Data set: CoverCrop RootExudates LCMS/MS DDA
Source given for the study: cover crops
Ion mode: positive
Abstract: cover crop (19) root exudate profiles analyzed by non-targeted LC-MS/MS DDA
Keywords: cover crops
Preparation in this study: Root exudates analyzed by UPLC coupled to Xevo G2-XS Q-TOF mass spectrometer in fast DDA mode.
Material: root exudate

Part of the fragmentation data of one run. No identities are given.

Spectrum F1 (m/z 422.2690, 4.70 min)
masses = np.array([112.112, 210.159, 149.025, 360.085, 97.030, 273.045, 211.153, 323.138, 114.091, 300.002, 294.725, 274.131, 264.101, 159.046, 207.119, 351.233, 375.228, 323.152, 227.173, 255.171, 278.197, 339.291, 246.094, 315.102, 195.155, 196.080, 282.045, 294.175])
heights = np.array([1000, 504, 361, 322, 282, 274, 250, 220, 199, 183, 179, 175, 163, 159, 159, 159, 155, 150, 147, 143, 139, 139, 135, 135, 131, 131, 131, 131])

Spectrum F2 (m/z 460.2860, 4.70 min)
masses = np.array([133.091, 460.280, 89.059, 287.113, 381.263, 215.065, 114.090, 210.158, 443.190, 143.101, 143.112, 401.165, 270.123, 343.202, 261.136, 229.066, 359.237, 206.124, 217.115, 227.181, 348.229, 179.030, 274.058, 148.062, 96.082, 290.137, 443.141, 112.113])
heights = np.array([1000, 877, 508, 414, 374, 367, 344, 344, 340, 333, 305, 303, 293, 282, 276, 271, 271, 265, 265, 265, 260, 254, 248, 237, 231, 231, 231, 226])

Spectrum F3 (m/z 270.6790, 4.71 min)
masses = np.array([114.092, 189.066, 96.082, 213.157, 213.142, 189.075, 213.166, 158.067, 113.111, 115.100, 79.056, 112.117, 133.103, 126.089, 225.140, 81.076, 198.127, 212.150, 148.092, 227.177, 171.095, 123.960, 198.064, 200.056, 122.977, 189.937, 115.094, 189.101])
heights = np.array([1000, 181, 139, 116, 66, 56, 56, 54, 51, 47, 45, 38, 38, 36, 33, 32, 31, 31, 30, 30, 29, 29, 28, 28, 27, 27, 26, 25])

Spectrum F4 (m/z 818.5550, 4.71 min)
masses = np.array([512.174, 718.356, 769.999, 749.677, 490.192, 783.056, 674.441, 802.321, 731.167, 577.184, 638.685, 637.793, 639.363, 468.780, 572.359, 581.217, 727.861, 400.135, 662.132, 608.119, 727.326, 757.277, 789.321, 796.754, 810.405, 324.129, 482.227, 396.154])
heights = np.array([1000, 909, 818, 803, 788, 742, 727, 682, 651, 606, 591, 545, 545, 530, 500, 424, 424, 409, 409, 394, 379, 379, 379, 379, 379, 364, 364, 348])

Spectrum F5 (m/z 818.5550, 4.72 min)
masses = np.array([630.369, 732.951, 640.369, 537.171, 800.448, 676.455, 633.387, 722.324, 738.317, 181.104, 435.352, 626.768, 640.803, 574.955, 797.993, 353.039, 487.105, 584.712, 736.314, 800.361, 102.050, 184.073, 436.265, 493.230, 543.130, 640.187, 714.144, 724.922])
heights = np.array([1000, 966, 915, 882, 882, 611, 559, 559, 543, 526, 509, 509, 509, 492, 458, 441, 441, 441, 441, 441, 424, 424, 424, 424, 424, 407, 407, 407])

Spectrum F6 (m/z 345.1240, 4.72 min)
masses = np.array([245.100, 259.115, 245.111, 227.927, 263.146, 177.104, 245.121, 127.128, 313.120, 264.166, 200.108, 328.198, 193.984, 140.071, 260.113, 112.116, 165.070, 160.034, 114.092, 202.130, 112.081, 171.016, 227.092, 218.988, 237.114, 152.041, 168.140, 275.105])
heights = np.array([1000, 988, 381, 126, 124, 118, 118, 114, 107, 102, 101, 99, 93, 89, 83, 79, 79, 78, 76, 74, 72, 68, 68, 64, 64, 63, 63, 63])

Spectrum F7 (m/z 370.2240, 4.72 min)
masses = np.array([254.213, 172.134, 255.210, 114.091, 154.127, 154.120, 255.223, 183.162, 140.109, 288.160, 111.048, 235.069, 84.084, 288.111, 269.192, 244.155, 156.102, 100.082, 109.101, 112.111, 171.963, 197.051, 287.101, 332.193, 112.124, 163.106, 283.072, 173.138])
heights = np.array([1000, 250, 124, 102, 71, 58, 54, 48, 47, 46, 45, 44, 42, 41, 38, 36, 35, 34, 32, 31, 29, 29, 29, 29, 29, 29, 28, 27])

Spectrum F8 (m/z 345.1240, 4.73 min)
masses = np.array([245.100, 259.116, 260.116, 164.034, 112.111, 162.104, 219.152, 263.144, 269.139, 308.220, 246.103, 210.153, 287.211, 264.137, 145.075, 260.150, 129.116, 122.066, 167.040, 202.050, 205.142, 244.138, 222.051, 287.138, 114.090, 163.047, 305.122, 112.080])
heights = np.array([1000, 511, 119, 114, 90, 88, 85, 84, 84, 76, 75, 62, 58, 54, 51, 51, 48, 45, 45, 45, 45, 45, 44, 44, 43, 42, 41, 40])

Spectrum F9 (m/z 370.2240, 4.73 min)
masses = np.array([254.211, 254.224, 154.123, 172.135, 370.229, 209.168, 244.056, 211.154, 353.258, 161.103, 158.112, 271.100, 212.180, 255.207, 332.259, 112.113, 136.111, 228.162, 289.137, 98.096, 111.045, 213.200, 253.113, 172.125, 160.083, 255.086, 225.095, 189.040])
heights = np.array([1000, 383, 246, 143, 86, 60, 58, 48, 46, 44, 43, 43, 42, 41, 41, 39, 38, 38, 38, 37, 37, 37, 37, 36, 35, 35, 35, 34])

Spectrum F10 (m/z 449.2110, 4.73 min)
masses = np.array([391.187, 391.207, 178.091, 431.112, 151.125, 255.215, 378.139, 406.300, 153.070, 245.119, 204.921, 348.169, 148.093, 405.243, 431.267, 371.081, 368.664, 283.099, 165.098, 250.131, 296.138, 433.245, 156.979, 197.141, 322.118, 174.056, 256.178, 166.095])
heights = np.array([1000, 911, 793, 709, 667, 563, 542, 534, 511, 511, 500, 490, 479, 479, 479, 459, 449, 428, 417, 417, 417, 407, 396, 396, 396, 375, 375, 365])

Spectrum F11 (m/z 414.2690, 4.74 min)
masses = np.array([196.134, 213.163, 196.142, 266.214, 166.126, 300.260, 379.260, 126.058, 213.154, 210.152, 184.132, 379.271, 114.058, 100.117, 114.089, 283.243, 197.173, 226.151, 170.097, 139.137, 249.177, 190.123, 214.142, 231.172, 211.151, 370.208, 231.183, 228.176])
heights = np.array([1000, 424, 392, 348, 320, 140, 126, 120, 110, 110, 106, 104, 100, 94, 92, 84, 80, 77, 75, 74, 72, 64, 61, 59, 59, 59, 58, 57])

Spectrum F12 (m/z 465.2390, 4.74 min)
masses = np.array([447.219, 86.070, 448.249, 193.126, 408.131, 114.092, 321.143, 111.044, 448.213, 283.136, 427.212, 124.078, 336.222, 366.220, 172.141, 303.086, 149.092, 384.107, 218.083, 165.065, 253.157, 350.256, 151.074, 249.075, 227.177, 337.172, 207.121, 337.186])
heights = np.array([1000, 526, 517, 500, 465, 456, 438, 429, 429, 403, 403, 394, 386, 368, 351, 349, 342, 324, 315, 289, 289, 289, 281, 281, 272, 272, 263, 263])

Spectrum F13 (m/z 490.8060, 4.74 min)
masses = np.array([178.132, 298.171, 112.120, 435.341, 211.874, 182.088, 315.135, 303.161, 333.137, 404.125, 275.205, 369.200, 247.160, 112.111, 243.143, 347.717, 167.022, 314.204, 445.185, 456.160, 475.286, 155.067, 198.158, 356.086, 358.142, 473.248, 461.318, 95.082])
heights = np.array([1000, 1000, 956, 883, 867, 824, 794, 750, 691, 691, 677, 677, 647, 632, 603, 588, 574, 574, 574, 574, 574, 559, 559, 559, 559, 551, 529, 514])

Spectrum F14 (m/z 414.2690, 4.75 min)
masses = np.array([196.133, 166.124, 114.057, 114.091, 266.209, 208.135, 213.154, 214.171, 380.280, 396.246, 213.165, 178.130, 138.133, 300.274, 238.123, 184.128, 100.109, 178.122, 379.265, 396.227, 332.116, 335.128, 270.080, 272.121, 214.144, 252.191, 184.140, 397.299])
heights = np.array([1000, 397, 318, 264, 213, 178, 158, 118, 117, 114, 112, 111, 110, 102, 98, 96, 95, 93, 82, 82, 80, 80, 79, 76, 75, 71, 67, 67])

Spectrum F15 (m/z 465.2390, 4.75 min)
masses = np.array([447.226, 465.245, 430.190, 319.133, 367.190, 111.995, 207.064, 227.179, 226.087, 133.081, 299.180, 196.172, 214.158, 423.221, 447.258, 351.724, 233.131, 412.266, 141.976, 170.126, 448.224, 228.160, 289.209, 404.113, 421.279, 331.119, 419.287, 116.067])
heights = np.array([1000, 429, 388, 288, 275, 271, 240, 225, 214, 205, 205, 196, 185, 179, 175, 161, 157, 157, 153, 153, 152, 144, 144, 135, 135, 131, 131, 127])

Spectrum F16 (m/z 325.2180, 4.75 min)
masses = np.array([112.114, 180.142, 200.068, 200.077, 279.251, 83.093, 226.153, 244.064, 87.049, 211.100, 226.142, 226.052, 325.220, 233.167, 196.132, 138.093, 243.121, 184.137, 194.088, 83.087, 100.076, 100.114, 96.080, 149.057, 195.115, 219.101, 233.210, 197.090])
heights = np.array([1000, 739, 629, 579, 576, 568, 419, 309, 240, 229, 209, 202, 202, 193, 190, 178, 163, 160, 148, 140, 136, 135, 131, 125, 125, 122, 119, 116])

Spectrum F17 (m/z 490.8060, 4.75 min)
masses = np.array([319.146, 196.172, 363.169, 207.078, 474.215, 363.226, 473.225, 268.139, 291.213, 355.089, 459.927, 322.126, 258.093, 461.215, 100.042, 337.208, 449.296, 190.124, 254.195, 114.094, 302.108, 210.153, 281.147, 329.059, 343.858, 316.104, 375.243, 227.073])
heights = np.array([1000, 686, 675, 593, 570, 547, 535, 523, 523, 523, 523, 500, 489, 489, 465, 465, 454, 442, 442, 430, 430, 419, 407, 407, 407, 395, 395, 384])

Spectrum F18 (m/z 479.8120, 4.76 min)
masses = np.array([407.789, 279.207, 114.094, 463.273, 416.822, 450.282, 294.707, 350.233, 336.259, 408.289, 450.303, 265.112, 116.080, 207.073, 335.747, 196.184, 210.157, 309.132, 443.302, 211.131, 322.216, 351.245, 351.258, 149.032, 337.200, 362.209, 71.049, 335.768])
heights = np.array([1000, 499, 309, 286, 268, 239, 230, 213, 211, 207, 206, 195, 192, 192, 189, 187, 187, 157, 157, 155, 155, 153, 152, 149, 146, 146, 143, 134])

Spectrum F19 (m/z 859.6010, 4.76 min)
masses = np.array([859.598, 784.637, 799.228, 485.196, 836.716, 842.348, 851.397, 814.234, 690.235, 805.261, 648.994, 593.180, 710.363, 519.248, 781.281, 791.292, 789.445, 600.239, 811.258, 569.235, 773.314, 623.705, 265.107, 843.045, 736.864, 783.228, 853.426, 308.110])
heights = np.array([1000, 24, 17, 15, 15, 14, 13, 13, 13, 12, 12, 11, 11, 11, 11, 11, 10, 10, 9, 9, 9, 9, 9, 9, 8, 8, 8, 8])

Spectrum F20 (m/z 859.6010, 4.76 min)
masses = np.array([859.601, 510.571, 586.117, 693.002, 697.582, 747.483, 721.083, 579.389, 432.214, 603.257, 677.736, 797.982, 792.035, 388.683, 477.112, 583.121, 601.313, 446.179, 466.217, 426.205, 503.312, 627.090, 678.292, 829.370, 727.401, 454.207, 715.339, 688.666])
heights = np.array([1000, 15, 10, 10, 10, 10, 9, 8, 8, 8, 8, 7, 7, 7, 7, 7, 7, 6, 6, 6, 6, 6, 6, 6, 6, 6, 6, 5])

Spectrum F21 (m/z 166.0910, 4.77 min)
masses = np.array([84.960, 84.955, 84.967, 55.054, 139.052, 120.082, 149.021, 84.048, 120.093, 164.068, 79.057, 148.050, 124.084, 128.046, 108.058, 123.082, 91.056, 140.047, 84.938, 112.987, 126.051, 152.070])
heights = np.array([1000, 322, 235, 108, 108, 98, 89, 84, 74, 74, 65, 62, 50, 50, 48, 48, 46, 46, 43, 43, 43, 43])

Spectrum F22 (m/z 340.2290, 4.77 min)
masses = np.array([196.170, 114.092, 258.076, 114.102, 96.089, 197.181, 126.091, 226.203, 215.073, 100.112, 340.225, 229.134, 258.123, 111.048, 96.080, 128.072, 228.158, 120.066, 240.097, 100.081, 112.116, 192.948, 259.080, 73.029, 208.109, 133.084, 145.110, 113.108])
heights = np.array([1000, 519, 165, 90, 74, 73, 70, 66, 55, 55, 48, 45, 44, 40, 39, 39, 38, 37, 37, 33, 32, 32, 32, 31, 30, 29, 28, 28])

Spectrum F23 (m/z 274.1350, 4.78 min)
masses = np.array([98.023, 116.032, 116.039, 205.172, 135.098, 123.095, 123.087, 193.136, 83.087, 191.088, 91.057, 211.081, 120.083, 212.086, 168.082, 152.106, 99.035, 99.028, 80.012, 129.076, 95.062, 129.059, 243.079, 181.108, 256.268, 164.044, 95.086, 100.079])
heights = np.array([1000, 436, 296, 270, 269, 226, 144, 132, 112, 93, 87, 85, 83, 80, 78, 76, 70, 68, 67, 65, 63, 62, 60, 54, 49, 47, 45, 45])

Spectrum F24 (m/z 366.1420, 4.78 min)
masses = np.array([136.079, 242.122, 107.049, 119.048, 348.184, 268.134, 284.093, 119.059, 109.103, 137.038, 159.049, 307.152, 138.036, 121.041, 89.060, 193.047, 87.048, 285.131, 112.108, 133.090, 348.199, 267.177, 150.106, 233.084, 125.063, 285.073, 99.009, 242.105])
heights = np.array([1000, 462, 343, 309, 277, 242, 168, 163, 142, 138, 131, 130, 127, 114, 102, 97, 95, 95, 92, 92, 83, 80, 78, 78, 75, 75, 69, 67])

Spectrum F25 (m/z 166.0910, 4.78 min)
masses = np.array([84.963, 84.957, 139.055, 84.046, 91.054, 83.085, 79.053, 133.021, 96.017, 152.070, 135.044, 140.049, 122.092, 84.009, 84.938, 163.044, 121.036, 141.048, 55.057, 65.040, 138.126])
heights = np.array([1000, 414, 322, 262, 178, 139, 130, 130, 105, 84, 81, 81, 78, 69, 63, 63, 60, 60, 57, 57, 54])

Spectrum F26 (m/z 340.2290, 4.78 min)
masses = np.array([196.171, 114.091, 196.182, 209.170, 197.171, 258.075, 226.193, 258.085, 322.248, 100.111, 113.113, 89.062, 182.156, 323.137, 112.112, 189.134, 209.161, 213.204, 184.142, 125.110, 228.161, 296.227, 210.148, 210.073, 58.044, 199.103, 240.063, 126.086])
heights = np.array([1000, 783, 190, 158, 142, 140, 123, 105, 102, 86, 85, 83, 82, 69, 69, 68, 68, 66, 57, 57, 54, 54, 53, 51, 50, 49, 47, 47])

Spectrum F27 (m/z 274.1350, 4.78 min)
masses = np.array([98.024, 193.135, 205.170, 116.035, 123.099, 123.089, 103.063, 135.090, 177.143, 153.051, 198.119, 146.073, 147.041, 109.085, 95.063, 168.136, 130.083, 257.208, 261.099, 117.041, 157.068, 137.092, 147.096, 169.093, 193.101, 215.097, 205.061, 134.079])
heights = np.array([1000, 378, 279, 265, 251, 201, 156, 137, 121, 116, 81, 78, 76, 73, 68, 68, 60, 57, 57, 56, 54, 52, 52, 52, 52, 52, 49, 48])

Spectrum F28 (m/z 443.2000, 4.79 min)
masses = np.array([385.186, 425.216, 336.746, 262.144, 117.064, 392.165, 117.055, 217.112, 261.135, 386.187, 343.178, 112.112, 180.066, 426.220, 114.088, 142.123, 375.652, 96.048, 100.107, 245.161, 267.089, 89.065, 152.034, 399.228, 252.046, 340.773, 284.123, 149.027])
heights = np.array([1000, 874, 343, 247, 223, 220, 191, 188, 174, 169, 158, 157, 151, 144, 142, 139, 139, 121, 116, 110, 110, 107, 105, 105, 99, 97, 94, 91])

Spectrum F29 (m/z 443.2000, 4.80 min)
masses = np.array([385.184, 425.218, 425.239, 370.257, 303.192, 89.065, 128.062, 268.090, 129.074, 218.121, 211.180, 101.087, 386.195, 157.086, 325.147, 210.154, 217.103, 411.079, 128.073, 244.175, 362.159, 180.062, 273.120, 426.267, 205.115, 353.726, 114.098, 381.222])
heights = np.array([1000, 905, 694, 336, 296, 262, 247, 242, 238, 238, 236, 233, 229, 224, 224, 220, 220, 215, 206, 206, 202, 201, 197, 188, 184, 179, 172, 170])

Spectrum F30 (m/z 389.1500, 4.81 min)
masses = np.array([289.155, 247.142, 331.141, 275.141, 215.092, 114.088, 278.119, 359.185, 272.179, 259.117, 307.160, 317.167, 247.154, 325.151, 211.032, 307.174, 119.085, 210.182, 93.072, 308.162, 154.096, 257.129, 98.097, 348.125, 177.107, 254.087, 184.080, 355.212])
heights = np.array([1000, 819, 700, 679, 582, 491, 476, 476, 471, 466, 410, 376, 370, 350, 329, 324, 307, 304, 294, 294, 289, 289, 284, 263, 253, 248, 243, 243])

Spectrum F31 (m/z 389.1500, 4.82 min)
masses = np.array([275.150, 289.155, 247.145, 307.171, 331.140, 289.172, 290.187, 112.115, 317.156, 275.134, 273.139, 201.100, 149.031, 114.102, 273.128, 107.052, 134.094, 273.102, 289.125, 217.008, 164.113, 255.120, 187.109, 307.080, 355.172, 215.091, 148.021, 262.150])
heights = np.array([1000, 988, 878, 843, 811, 798, 738, 713, 632, 518, 510, 470, 462, 422, 418, 397, 397, 397, 397, 365, 357, 357, 349, 340, 340, 332, 324, 324])

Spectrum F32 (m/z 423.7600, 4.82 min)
masses = np.array([150.063, 210.150, 296.190, 295.201, 352.240, 141.144, 397.179, 393.165, 379.264, 244.163, 335.245, 200.993, 388.224, 407.251, 351.755, 150.034, 266.188, 342.738, 128.077, 272.191, 283.064, 173.102, 362.247, 380.244, 196.170, 286.191, 249.158, 110.066])
heights = np.array([1000, 803, 753, 630, 531, 488, 481, 457, 407, 401, 364, 358, 358, 358, 346, 315, 315, 315, 309, 303, 303, 296, 290, 290, 284, 284, 278, 275])

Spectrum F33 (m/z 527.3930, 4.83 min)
masses = np.array([114.092, 509.418, 214.144, 250.144, 227.171, 327.231, 210.150, 228.156, 510.275, 174.076, 116.076, 506.652, 301.070, 143.133, 281.160, 491.394, 510.419, 509.393, 231.232, 79.059, 189.134, 280.191, 492.339, 308.228, 344.261, 170.121, 465.922, 472.224])
heights = np.array([1000, 510, 390, 301, 244, 238, 215, 215, 197, 195, 186, 175, 169, 166, 161, 161, 161, 158, 155, 146, 146, 143, 142, 138, 138, 132, 132, 132])

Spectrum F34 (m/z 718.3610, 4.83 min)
masses = np.array([718.362, 701.218, 393.215, 536.221, 430.149, 316.173, 278.147, 491.152, 601.261, 569.126, 481.187, 337.192, 470.197, 242.086, 678.398, 341.092, 655.337, 185.946, 477.682, 553.126, 646.261, 289.097, 342.245, 578.207, 586.188, 262.160, 336.124, 383.076])
heights = np.array([1000, 264, 198, 174, 160, 145, 125, 110, 105, 102, 99, 96, 90, 87, 84, 81, 81, 78, 78, 78, 78, 76, 73, 73, 73, 70, 70, 70])

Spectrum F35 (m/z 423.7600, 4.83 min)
masses = np.array([114.095, 351.736, 279.201, 351.251, 196.174, 112.112, 320.207, 238.172, 98.073, 206.114, 406.190, 405.222, 406.231, 303.154, 279.703, 296.183, 414.754, 352.743, 140.107, 112.072, 293.171, 259.209, 288.185, 100.114, 110.059, 235.111, 285.081, 406.303])
heights = np.array([1000, 631, 514, 475, 407, 383, 359, 299, 263, 263, 263, 251, 243, 239, 235, 231, 227, 219, 211, 206, 199, 195, 195, 191, 191, 191, 191, 191])

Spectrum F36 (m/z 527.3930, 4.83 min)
masses = np.array([114.090, 327.228, 505.829, 301.251, 114.096, 250.154, 344.256, 214.140, 209.136, 392.278, 227.174, 341.260, 210.149, 228.165, 497.818, 280.197, 245.199, 510.343, 410.317, 428.097, 279.207, 301.078, 121.099, 211.187, 109.045, 110.103, 250.132, 366.323])
heights = np.array([1000, 800, 395, 344, 317, 310, 307, 294, 284, 284, 263, 243, 228, 226, 199, 192, 189, 182, 175, 172, 165, 165, 152, 152, 149, 149, 146, 145])

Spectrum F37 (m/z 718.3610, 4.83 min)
masses = np.array([565.321, 705.388, 674.316, 395.202, 700.350, 318.158, 326.171, 441.009, 567.142, 576.310, 456.174, 503.151, 457.142, 592.780, 339.160, 482.320, 366.128, 431.230, 541.556, 535.383, 621.949, 701.314, 701.359, 702.357, 391.412, 576.227, 647.974, 700.324])
heights = np.array([1000, 719, 647, 500, 500, 463, 463, 463, 463, 463, 451, 451, 402, 402, 378, 378, 366, 366, 354, 341, 341, 341, 341, 341, 329, 329, 329, 329])

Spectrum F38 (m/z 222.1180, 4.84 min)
masses = np.array([140.071, 98.093, 143.117, 94.066, 98.101, 61.038, 93.071, 112.077, 141.105, 81.069, 97.055, 55.056, 122.059, 68.052, 99.937, 159.119, 77.041, 81.073, 82.065, 95.973, 111.048, 141.081, 80.046, 143.128, 92.053, 141.943, 111.041, 149.027])
heights = np.array([1000, 222, 216, 190, 117, 88, 86, 85, 82, 78, 74, 64, 61, 55, 53, 45, 44, 43, 40, 40, 37, 36, 36, 34, 33, 33, 32, 32])

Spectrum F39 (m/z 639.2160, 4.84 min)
masses = np.array([383.342, 612.261, 169.051, 450.121, 495.217, 256.211, 612.761, 623.206, 221.163, 323.098, 536.319, 541.216, 262.062, 405.700, 565.413, 607.289, 613.747, 621.300, 545.776, 157.080, 399.201, 449.173, 241.153, 340.670, 543.322, 573.930, 594.058, 422.183])
heights = np.array([1000, 789, 684, 671, 645, 606, 539, 539, 474, 461, 461, 461, 447, 434, 434, 434, 434, 434, 408, 395, 395, 395, 382, 382, 382, 382, 382, 368])

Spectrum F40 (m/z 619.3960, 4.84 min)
masses = np.array([371.244, 224.136, 551.352, 191.085, 373.268, 540.334, 223.151, 332.199, 463.205, 89.062, 269.082, 457.119, 500.134, 584.159, 103.042, 175.146, 339.199, 355.145, 415.773, 577.053, 578.337, 579.070, 603.052, 228.126, 389.148, 409.337, 436.148, 544.724])
heights = np.array([1000, 880, 760, 653, 640, 627, 573, 560, 520, 494, 480, 400, 400, 400, 387, 387, 387, 387, 374, 374, 374, 374, 374, 360, 360, 360, 360, 360])

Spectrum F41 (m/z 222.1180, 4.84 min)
masses = np.array([140.071, 143.118, 83.091, 122.061, 80.052, 111.055, 98.104, 81.073, 83.086, 96.085, 94.066, 80.046, 98.095, 122.055, 55.056, 83.059, 83.016, 141.104, 204.076, 84.044, 94.941, 207.112, 143.129, 107.040, 135.112, 94.983, 114.099, 193.078])
heights = np.array([1000, 311, 150, 130, 127, 126, 122, 115, 112, 108, 105, 101, 101, 98, 98, 98, 82, 79, 77, 72, 70, 61, 61, 58, 58, 56, 52, 52])

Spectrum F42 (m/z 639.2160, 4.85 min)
masses = np.array([493.385, 540.420, 331.333, 437.328, 254.122, 85.029, 277.173, 410.303, 547.025, 577.337, 111.045, 295.204, 495.138, 362.217, 469.041, 471.669, 620.667, 436.183, 542.426, 115.100, 467.195, 495.513, 84.041, 492.255, 270.138, 311.175, 105.076, 496.350])
heights = np.array([1000, 886, 732, 561, 553, 463, 390, 390, 390, 350, 341, 333, 325, 309, 301, 293, 285, 276, 276, 268, 268, 268, 252, 252, 244, 244, 236, 236])

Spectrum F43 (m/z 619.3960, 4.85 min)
masses = np.array([619.394, 133.090, 539.598, 561.097, 222.156, 533.095, 577.360, 318.129, 365.177, 406.224, 575.285, 574.412, 529.219, 278.137, 309.081, 470.219, 601.244, 70.035, 529.730, 177.113, 408.241, 465.159, 610.795, 138.063, 143.094, 259.133, 296.161, 368.224])
heights = np.array([1000, 600, 249, 243, 197, 194, 157, 154, 148, 148, 148, 135, 126, 125, 117, 117, 117, 114, 114, 105, 102, 95, 95, 92, 92, 92, 89, 89])

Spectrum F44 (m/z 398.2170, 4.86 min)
masses = np.array([112.113, 114.091, 178.119, 272.114, 96.050, 149.024, 247.157, 346.953, 155.110, 369.243, 188.076, 220.194, 178.128, 279.201, 316.186, 209.159, 112.121, 198.149, 126.130, 197.079, 317.220, 210.159, 208.143, 210.148, 123.084, 290.239, 86.053, 280.156])
heights = np.array([1000, 662, 391, 345, 333, 294, 268, 254, 242, 209, 202, 202, 199, 191, 187, 180, 180, 176, 173, 173, 169, 168, 165, 163, 162, 158, 154, 154])

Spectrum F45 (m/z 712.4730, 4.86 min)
masses = np.array([694.468, 454.333, 581.398, 695.492, 566.427, 450.312, 567.407, 341.234, 694.508, 355.223, 369.121, 693.455, 210.153, 468.297, 472.362, 223.154, 341.247, 506.713, 580.415, 358.274, 414.208, 129.105, 630.218, 351.091, 436.333, 581.796, 574.943, 581.765])
heights = np.array([1000, 409, 367, 276, 215, 180, 154, 133, 126, 117, 115, 115, 110, 110, 105, 103, 101, 101, 101, 98, 96, 94, 94, 91, 89, 89, 87, 87])

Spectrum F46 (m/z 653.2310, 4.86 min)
masses = np.array([255.065, 256.072, 593.213, 227.188, 270.078, 365.214, 625.798, 284.139, 357.068, 629.291, 427.822, 344.280, 373.183, 635.389, 227.178, 539.124, 256.206, 257.063, 374.108, 478.223])
heights = np.array([1000, 179, 38, 36, 32, 31, 27, 25, 24, 24, 23, 23, 23, 22, 22, 22, 20, 20, 19, 19])

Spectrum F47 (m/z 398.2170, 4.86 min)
masses = np.array([112.110, 114.091, 112.120, 316.124, 178.120, 272.118, 398.219, 155.108, 226.140, 182.168, 128.075, 226.151, 96.080, 115.101, 224.130, 275.095, 381.183, 253.101, 129.090, 197.094, 288.064, 336.216, 108.089, 242.131, 326.285, 121.104, 209.075, 283.018])
heights = np.array([1000, 860, 258, 224, 206, 201, 150, 146, 141, 139, 130, 125, 118, 118, 113, 111, 111, 104, 102, 99, 97, 97, 95, 95, 93, 90, 90, 90])

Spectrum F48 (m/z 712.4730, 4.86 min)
masses = np.array([712.484, 694.473, 695.474, 471.354, 341.247, 567.420, 454.341, 228.159, 385.209, 454.359, 445.068, 337.208, 358.284, 455.330, 532.708, 268.148, 355.226, 101.115, 228.176, 468.332, 472.353, 559.399, 567.676, 337.223, 681.247, 340.264, 396.132, 469.315])
heights = np.array([1000, 140, 43, 35, 32, 22, 21, 20, 20, 17, 15, 15, 15, 13, 13, 12, 11, 10, 10, 10, 10, 10, 10, 10, 10, 10, 10, 9])

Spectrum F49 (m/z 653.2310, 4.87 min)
masses = np.array([255.065, 255.075, 256.070, 241.160, 636.482, 530.269, 608.069, 473.180, 491.197, 135.083, 358.062, 186.121, 540.878, 485.320, 366.197, 536.303, 640.013])
heights = np.array([1000, 359, 149, 45, 34, 31, 29, 27, 25, 22, 22, 21, 21, 20, 19, 18, 17])

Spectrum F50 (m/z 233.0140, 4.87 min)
masses = np.array([151.123, 69.045, 152.128, 83.090, 70.047])
heights = np.array([1000, 708, 73, 18, 12])

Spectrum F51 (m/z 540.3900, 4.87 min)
masses = np.array([523.387, 396.320, 210.148, 392.291, 114.090, 266.211, 413.347, 114.098, 505.374, 522.405, 397.330, 410.298, 524.404, 524.381, 227.176, 244.202, 393.274, 414.353, 228.160, 265.231, 506.377, 378.311, 378.324, 505.398, 283.254, 297.222, 131.123, 152.110])
heights = np.array([1000, 511, 305, 289, 250, 195, 192, 168, 168, 156, 133, 132, 130, 127, 108, 97, 93, 84, 80, 76, 75, 65, 62, 60, 56, 55, 54, 48])
